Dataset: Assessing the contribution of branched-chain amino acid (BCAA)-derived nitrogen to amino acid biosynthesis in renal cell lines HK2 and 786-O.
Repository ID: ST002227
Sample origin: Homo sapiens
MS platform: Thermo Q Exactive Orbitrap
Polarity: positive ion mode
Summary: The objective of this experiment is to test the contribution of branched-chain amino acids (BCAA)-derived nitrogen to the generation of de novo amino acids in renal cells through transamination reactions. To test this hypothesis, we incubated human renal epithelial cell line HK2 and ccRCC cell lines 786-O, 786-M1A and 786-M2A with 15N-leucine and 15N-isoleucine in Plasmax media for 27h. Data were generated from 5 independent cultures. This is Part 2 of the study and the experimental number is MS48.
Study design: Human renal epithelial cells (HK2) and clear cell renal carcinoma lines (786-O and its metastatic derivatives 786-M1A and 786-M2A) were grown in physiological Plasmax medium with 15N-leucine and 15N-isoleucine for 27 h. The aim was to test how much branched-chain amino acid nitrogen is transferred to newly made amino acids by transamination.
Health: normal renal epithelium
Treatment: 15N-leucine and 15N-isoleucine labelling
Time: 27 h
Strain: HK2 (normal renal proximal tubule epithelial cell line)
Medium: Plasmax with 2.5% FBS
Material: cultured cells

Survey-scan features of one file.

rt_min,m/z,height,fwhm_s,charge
1.94,203.222,1.7e5,14,-
1.94,165.075,1.5e5,8,-
1.94,145.097,1.5e5,22,-
1.94,254.157,1.4e5,20,-
1.94,132.065,1.4e5,9,-
1.94,112.112,1.3e5,13,-
1.94,306.253,1.2e5,19,-
1.94,105.953,1.2e5,8,-
1.94,308.884,1.1e5,11,-
1.96,146.081,2.7e5,32,-
1.96,309.202,2.3e5,21,-
1.96,212.124,1.0e5,11,-
1.96,129.077,1.0e5,13,-
1.96,606.367,1.0e5,20,-
1.96,144.080,9.6e4,13,-
1.98,344.033,2.8e5,61,-
1.98,202.921,2.7e5,19,-
1.98,151.111,1.1e5,44,-
2.00,318.899,1.2e5,35,-
2.02,300.289,1.2e6,30,1
2.02,273.090,9.0e5,28,1
2.02,219.112,3.8e5,25,-
2.02,174.992,2.1e5,54,-
2.02,221.138,1.2e5,26,-
2.02,124.075,1.0e5,18,-
2.05,185.128,7.4e5,35,-
2.05,298.273,3.4e5,32,1
2.05,110.060,2.9e5,32,-
2.05,280.262,1.1e5,15,-
2.05,122.090,1.0e5,14,-
2.05,232.111,1.0e5,13,-
2.07,282.278,3.0e5,33,-
2.07,155.117,2.4e5,23,-
2.07,152.106,1.1e5,28,-
2.07,247.110,1.0e5,23,-
2.07,98.096,9.5e4,25,-
2.11,275.136,1.8e5,29,-
2.11,220.177,9.6e4,23,-
2.13,208.133,2.0e5,33,-
2.13,269.052,1.3e5,19,-
2.13,335.024,1.0e5,15,-
2.13,199.180,9.7e4,31,-
2.15,299.092,1.8e5,11,-
2.15,250.987,1.2e5,43,-
2.15,527.433,1.0e5,31,-
2.15,419.314,9.5e4,39,-
2.17,298.096,8.6e5,13,1
2.17,139.017,5.7e5,15,-
2.19,168.945,2.0e5,43,-
2.19,332.330,1.6e5,21,-
2.19,231.072,1.5e5,14,-
2.19,181.107,1.0e5,15,-
2.21,144.927,1.2e5,42,-
2.21,253.053,9.5e4,6,-
2.23,167.092,2.4e5,14,-
2.23,348.027,1.0e5,30,-
2.23,212.105,9.9e4,14,-
2.25,134.027,1.2e5,28,-
2.30,274.909,2.3e5,40,-
2.30,340.881,1.0e5,33,-
2.34,219.141,2.2e5,21,-
2.36,234.917,3.9e5,45,-
2.40,556.440,1.3e5,79,-
2.44,405.198,2.3e5,89,-
2.44,105.953,1.4e5,85,-
2.46,276.195,5.4e5,43,-
2.46,310.234,3.2e5,86,-
2.46,254.993,9.3e4,35,-
2.49,388.226,1.5e5,33,-
2.49,364.341,1.5e5,59,-
2.51,260.221,1.7e5,79,-
2.51,395.355,1.0e5,40,-
2.53,439.381,1.0e5,48,-
2.55,177.077,4.0e5,11,-
2.55,198.185,2.3e5,44,-
2.55,277.198,1.1e5,39,-
2.55,244.190,1.1e5,10,-
2.55,117.102,9.7e4,18,-
2.57,313.175,3.8e5,16,-
2.57,262.143,3.3e5,9,1
2.57,151.032,3.1e5,9,-
2.57,335.156,3.0e5,26,-
2.57,242.283,2.0e5,10,-
2.57,496.419,1.7e5,63,-
2.57,540.445,1.4e5,61,-
2.57,483.407,1.0e5,41,-
2.59,343.294,9.3e5,6,-
2.59,496.338,7.3e5,6,1
2.59,134.081,5.6e5,7,-
2.59,302.304,4.5e5,8,-
2.59,522.354,3.4e5,8,1
2.59,166.097,3.3e5,65,-
2.59,240.170,2.8e5,10,-
2.59,480.307,2.7e5,6,-
2.59,434.338,1.7e5,9,-
2.59,270.180,1.7e5,9,-
2.59,289.256,1.5e5,84,-
2.59,251.175,1.4e5,32,-
2.59,336.309,1.4e5,62,-
2.59,466.328,1.2e5,6,-
2.59,338.265,1.1e5,52,-
2.59,231.123,1.0e5,16,-
2.61,354.143,1.3e6,6,1
2.61,358.206,1.1e6,5,-
2.61,306.180,8.7e5,6,-
2.61,247.166,7.3e5,6,-
2.61,302.147,6.8e5,6,-
2.61,267.144,6.1e5,6,-
2.61,116.052,6.0e5,5,-
2.61,280.164,5.5e5,6,-
2.61,202.179,5.4e5,6,-
2.61,402.232,5.2e5,5,-
2.61,282.278,5.0e5,6,-
2.61,214.252,4.7e5,5,-
2.61,260.127,4.5e5,5,-
2.61,316.283,4.4e5,10,1
2.61,225.133,4.4e5,7,-
2.61,318.299,4.0e5,6,-
2.61,328.159,3.9e5,5,-
2.61,256.165,3.5e5,11,-
2.61,263.138,3.4e5,4,-
2.61,277.094,3.0e5,5,-
2.61,127.086,3.0e5,13,-
2.61,190.053,2.8e5,6,-
2.61,99.026,2.6e5,5,-
2.61,372.185,2.5e5,6,-
2.61,342.201,2.4e5,7,-
2.61,237.123,2.2e5,6,-
2.61,235.117,2.2e5,6,-
2.61,252.158,2.1e5,6,-
2.61,226.179,1.9e5,9,-
2.61,193.133,1.9e5,20,-
2.61,360.273,1.9e5,5,-
2.61,225.123,1.9e5,7,-
2.61,241.203,1.5e5,7,-
2.61,152.106,1.3e5,13,-
2.61,295.164,1.2e5,6,-
2.61,268.153,1.1e5,18,-
2.61,200.127,1.1e5,13,-
2.61,111.055,1.1e5,19,-
2.63,109.058,1.3e6,6,-
2.63,167.086,1.3e6,6,-
2.63,203.048,1.2e6,5,-
2.63,192.068,1.1e6,6,-
2.63,299.093,1.1e6,6,-
2.63,260.185,1.1e6,5,-
2.63,204.122,1.1e6,5,-
2.63,176.037,1.1e6,5,-
2.63,196.063,9.5e5,5,-
2.63,435.131,8.3e5,5,1
2.63,215.138,8.2e5,5,-
2.63,122.096,7.9e5,7,-
2.63,244.263,7.1e5,5,-
2.63,144.065,7.0e5,6,-
2.63,423.227,6.4e5,5,-
2.63,231.083,6.3e5,5,-
2.63,228.122,5.3e5,5,-
2.63,284.133,5.2e5,5,-
2.63,125.071,5.1e5,14,-
2.63,242.117,4.8e5,5,-
2.63,259.103,4.3e5,4,-
2.63,297.079,4.3e5,5,-
2.63,189.123,4.2e5,5,-
2.63,297.153,4.1e5,5,-
2.63,122.090,4.0e5,6,-
2.63,181.107,4.0e5,5,-
2.63,170.117,3.9e5,7,-
2.63,198.112,3.1e5,7,-
2.63,191.091,3.1e5,10,-
2.63,248.104,3.0e5,5,-
2.63,210.079,3.0e5,5,-
2.63,281.085,2.9e5,4,-
2.63,96.044,2.9e5,6,-
2.63,102.037,2.8e5,5,-
2.63,245.062,2.8e5,5,-
2.63,147.076,2.6e5,5,-
2.63,150.058,2.5e5,5,-
2.63,257.098,2.3e5,5,-
2.63,270.086,2.3e5,5,-
2.63,226.123,2.3e5,6,-
2.63,217.154,2.3e5,6,-
2.63,312.191,2.1e5,6,-
2.63,165.113,2.1e5,10,-
2.63,186.094,2.0e5,5,-
2.63,372.346,1.9e5,4,-
2.63,154.086,1.8e5,7,-
2.63,641.200,1.8e5,5,-
2.63,139.091,1.8e5,5,-
2.63,140.070,1.8e5,7,-
2.63,291.100,1.5e5,5,-
2.63,186.112,1.4e5,18,-
2.63,212.128,1.3e5,7,-
2.63,340.135,1.1e5,6,-
2.63,188.091,1.1e5,14,-
2.63,174.058,1.1e5,5,-
2.63,152.070,1.1e5,6,-
2.63,144.138,1.1e5,20,-
2.63,245.149,1.0e5,11,-
2.65,342.372,1.2e6,14,1
2.65,213.073,1.2e6,7,-
2.65,284.294,1.1e6,13,1
2.65,226.128,5.7e5,6,-
2.65,130.086,4.9e5,64,-
2.65,203.138,4.6e5,11,-
2.65,231.072,4.2e5,6,-
2.65,304.211,3.7e5,7,-
2.65,240.107,3.4e5,5,-
2.65,100.021,3.2e5,5,-
2.65,158.081,3.0e5,18,-
2.65,334.294,2.8e5,6,-
2.65,163.096,2.8e5,5,-
2.65,139.050,2.5e5,5,-
2.65,188.066,2.3e5,5,-
2.65,214.081,2.3e5,6,-
2.65,286.309,2.1e5,6,-
2.65,258.169,2.0e5,5,-
2.65,188.127,1.8e5,7,-
2.65,302.195,1.6e5,5,-
2.65,153.102,1.6e5,8,-
2.65,186.221,1.5e5,6,-
2.65,156.101,1.5e5,15,-
2.65,180.101,1.4e5,25,-
2.65,298.346,1.3e5,7,-
2.65,157.097,1.2e5,11,-
2.67,168.065,7.5e5,7,-
2.67,216.066,6.0e5,30,-
2.67,86.060,4.7e5,46,-
2.67,150.054,4.6e5,10,-
2.67,250.092,4.0e5,6,-
2.67,250.050,3.2e5,41,-
2.67,126.066,3.0e5,5,-
2.67,269.052,2.9e5,8,-
2.67,529.355,2.0e5,9,-
2.67,203.102,1.3e5,5,-
2.67,174.112,9.6e4,44,-
2.69,98.984,6.2e5,6,-
2.69,172.096,3.8e5,49,-
2.69,275.103,1.1e5,10,-
2.69,138.055,9.6e4,8,-
2.72,106.086,1.5e5,44,-
2.74,344.227,9.5e4,44,-
2.76,128.070,2.1e5,39,-
2.76,129.138,1.3e5,44,-
2.76,306.253,1.2e5,44,-
2.76,212.084,1.1e5,10,-
2.76,369.350,1.1e5,10,-
2.76,252.108,1.0e5,6,-
2.76,139.086,1.0e5,47,-
2.78,244.153,1.5e5,17,-
2.78,143.081,1.3e5,70,-
2.78,304.316,1.1e5,5,-
2.78,193.044,9.7e4,12,-
2.80,190.049,1.5e5,45,-
2.80,164.091,1.1e5,13,-
2.80,247.226,9.9e4,9,-
2.80,158.173,9.3e4,37,-
2.82,98.984,5.9e5,7,-
2.82,220.153,2.5e5,18,-
2.82,90.055,2.1e5,8,-
2.82,264.158,1.5e5,85,-
2.82,109.101,1.4e5,10,-
2.82,196.080,1.3e5,44,-
2.82,91.053,1.0e5,23,-
2.82,200.200,1.0e5,58,-
2.82,145.097,9.4e4,40,-
2.84,150.112,3.8e5,22,-
2.84,99.055,2.6e5,105,-
2.84,220.207,1.9e5,20,-
2.84,159.062,1.4e5,10,-
2.84,220.093,1.4e5,12,-
2.84,370.044,1.1e5,16,-
2.87,184.096,7.7e5,17,-
2.87,324.090,7.4e5,16,1
2.87,139.017,5.1e5,103,-
2.87,258.073,4.4e5,17,-
2.87,221.115,3.8e5,17,-
2.87,461.209,3.0e5,10,-
2.87,246.113,2.7e5,18,-
2.87,173.080,2.7e5,16,-
2.87,264.081,2.4e5,17,-
2.87,323.094,1.9e5,16,-
2.87,304.073,1.3e5,17,-
2.87,243.096,1.1e5,16,-
2.87,462.145,1.1e5,14,-
2.87,333.188,1.0e5,52,-
2.89,453.186,3.4e5,16,-
2.89,346.072,2.1e5,17,-
2.89,255.144,1.9e5,20,-
2.89,85.027,1.7e5,9,-
2.89,138.066,1.6e5,75,-
2.89,88.021,1.5e5,16,-
2.89,323.180,1.4e5,9,-
2.89,95.060,1.2e5,13,-
2.89,116.107,9.8e4,47,-
2.91,233.151,3.4e5,10,-
2.91,173.091,9.6e4,37,-
2.93,98.984,5.9e5,8,-
2.93,90.055,2.4e5,13,-
2.93,242.089,1.6e5,14,-
2.93,388.226,1.5e5,65,-
2.93,220.097,1.1e5,8,-
2.93,123.040,1.1e5,64,-
2.93,98.022,1.1e5,13,-
2.95,100.112,1.1e6,30,-
2.95,146.165,8.4e5,49,-
2.95,309.325,4.0e5,25,1
2.95,220.028,1.8e5,18,-
2.95,160.096,1.4e5,8,-
2.95,139.050,1.3e5,14,-
2.95,250.987,1.3e5,44,-
2.95,227.102,1.2e5,84,-
2.95,220.169,1.0e5,42,-
2.98,274.164,5.0e5,10,1
2.98,132.065,3.8e5,18,-
2.98,234.133,2.4e5,165,-
2.98,122.081,1.0e5,37,-
2.98,254.993,1.0e5,44,-
3.00,142.086,1.9e5,40,-
3.00,212.084,1.3e5,22,-
3.00,277.198,9.5e4,30,-
3.02,98.984,6.6e5,12,-
3.02,171.076,2.7e5,19,-
3.02,191.110,2.0e5,83,-
3.04,227.084,1.6e5,14,-
3.08,198.087,9.3e5,17,1
3.08,267.076,4.9e5,17,1
3.08,165.075,4.9e5,15,-
3.08,187.057,3.9e5,17,-
3.08,234.917,3.4e5,55,-
3.08,144.927,1.2e5,50,-
3.10,182.102,3.6e5,18,-
3.10,156.065,1.4e5,23,-
3.13,269.100,4.0e5,13,-
3.15,348.325,1.8e5,28,1
3.17,281.294,4.6e5,27,-
3.17,168.945,2.0e5,49,-
3.17,144.065,1.6e5,26,-
3.19,112.050,1.4e5,19,-
3.19,212.105,1.0e5,15,-
3.23,162.076,3.3e5,24,-
3.23,169.033,2.3e5,9,-
3.25,128.953,1.3e6,58,-
3.25,88.075,6.8e5,33,-
3.25,309.202,3.0e5,41,-
3.25,180.044,1.8e5,94,-
3.25,139.050,1.2e5,20,-
3.25,144.985,1.1e5,14,-
3.28,345.086,2.7e5,19,1
3.28,176.091,1.6e5,59,-
3.30,137.058,3.1e5,10,-
3.30,96.044,2.0e5,14,-
3.30,138.055,1.3e5,10,-
3.30,260.148,1.3e5,15,-
3.30,226.068,1.1e5,9,-
3.30,120.065,1.1e5,22,-
3.32,112.120,1.3e5,45,-
3.32,218.149,1.3e5,5,-
3.34,141.065,6.3e5,19,-
3.34,274.909,1.8e5,46,-
3.34,159.065,1.5e5,28,-
3.36,114.076,2.3e5,11,-
3.36,218.129,2.0e5,15,-
3.36,126.066,1.4e5,13,-
3.36,230.138,1.2e5,13,-
3.36,218.104,1.0e5,14,-
3.36,291.044,9.6e4,10,-
3.38,141.113,1.1e6,36,-
3.38,100.112,9.9e5,9,-
3.38,98.984,6.5e5,17,-
3.38,152.022,5.2e5,15,-
3.38,114.048,1.3e5,11,-
3.40,177.074,6.7e5,17,-
3.40,275.257,1.4e5,46,-
3.40,195.137,9.9e4,11,-
3.42,86.071,2.7e5,13,-
3.42,158.030,1.9e5,5,-
3.42,289.046,1.7e5,9,-
3.42,219.136,1.7e5,13,-
3.42,97.039,1.5e5,6,-
3.44,352.197,4.6e5,15,-
3.44,228.121,3.6e5,13,-
3.44,217.014,2.7e5,11,-
3.44,442.062,2.4e5,13,-
3.44,158.117,1.5e5,23,-
3.44,584.471,1.0e5,32,-
3.46,114.062,1.3e6,6,-
3.46,114.078,7.2e5,8,-
3.46,114.099,4.9e5,15,-
3.46,155.092,2.4e5,13,-
3.46,440.065,2.3e5,15,-
3.46,219.012,1.4e5,11,-
3.46,129.127,9.7e4,31,-
3.48,114.098,4.5e5,13,-
3.48,325.153,3.8e5,23,-
3.48,137.068,1.3e5,6,-
3.51,98.984,6.4e5,6,-
3.51,88.075,5.2e5,5,-
3.51,229.154,3.3e5,15,-
3.51,527.433,1.3e5,33,-
3.53,136.075,9.5e5,47,-
